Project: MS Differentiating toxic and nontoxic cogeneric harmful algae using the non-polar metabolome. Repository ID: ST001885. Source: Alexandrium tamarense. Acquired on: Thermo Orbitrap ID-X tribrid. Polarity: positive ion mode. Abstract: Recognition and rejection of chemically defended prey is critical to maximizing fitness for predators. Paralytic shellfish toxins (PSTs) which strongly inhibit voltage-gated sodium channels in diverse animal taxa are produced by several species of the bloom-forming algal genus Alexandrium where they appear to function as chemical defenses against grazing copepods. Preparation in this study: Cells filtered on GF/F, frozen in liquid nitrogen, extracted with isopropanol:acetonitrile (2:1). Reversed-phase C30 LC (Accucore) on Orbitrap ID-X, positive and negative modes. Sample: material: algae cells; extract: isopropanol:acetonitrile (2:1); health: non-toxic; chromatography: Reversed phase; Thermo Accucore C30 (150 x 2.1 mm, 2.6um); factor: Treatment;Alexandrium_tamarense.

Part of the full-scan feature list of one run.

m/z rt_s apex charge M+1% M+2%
774.709 370 3.8e5 1 53 14
732.662 370 3.1e5 1 61 15
652.672 371 2.8e6 1 41 8
666.687 371 2.8e6 1 44 10
610.625 371 1.0e6 1 41 8
966.572 371 1.0e6 - - -
970.581 371 8.9e5 1 44 10
820.607 371 6.0e5 1 42 13
587.549 371 4.4e5 1 31 9
1404.913 371 2.8e5 1 77 45
989.561 372 8.8e5 1 75 24
907.522 372 4.2e5 1 82 19
882.551 374 5.6e5 1 75 37
594.546 374 4.4e5 1 46 -
566.514 374 4.0e5 1 38 -
636.593 374 2.9e5 1 45 -
837.517 375 6.6e5 1 74 17
938.637 376 2.9e5 1 58 17
924.622 376 3.5e5 1 74 19
1060.818 377 3.6e5 1 68 30
1184.870 378 2.9e5 1 82 40
925.488 379 2.6e6 1 67 43
1030.603 379 1.6e6 1 74 44
959.493 379 1.6e6 1 78 41
965.480 379 1.1e6 1 69 39
1044.619 379 9.0e5 1 76 37
714.603 379 4.9e5 1 49 13
914.708 380 4.1e5 1 61 -
866.708 380 3.9e5 1 63 21
644.561 380 2.5e6 1 46 11
649.517 380 1.3e6 1 45 13
691.527 380 1.2e6 1 47 9
908.755 380 1.2e6 1 55 17
922.771 380 7.2e5 1 65 19
984.786 380 7.1e5 1 66 32
838.677 380 5.7e5 1 50 17
998.802 380 4.3e5 1 74 23
880.703 380 2.9e5 1 64 -
942.739 380 2.8e5 1 75 -
677.656 381 7.3e5 1 46 10
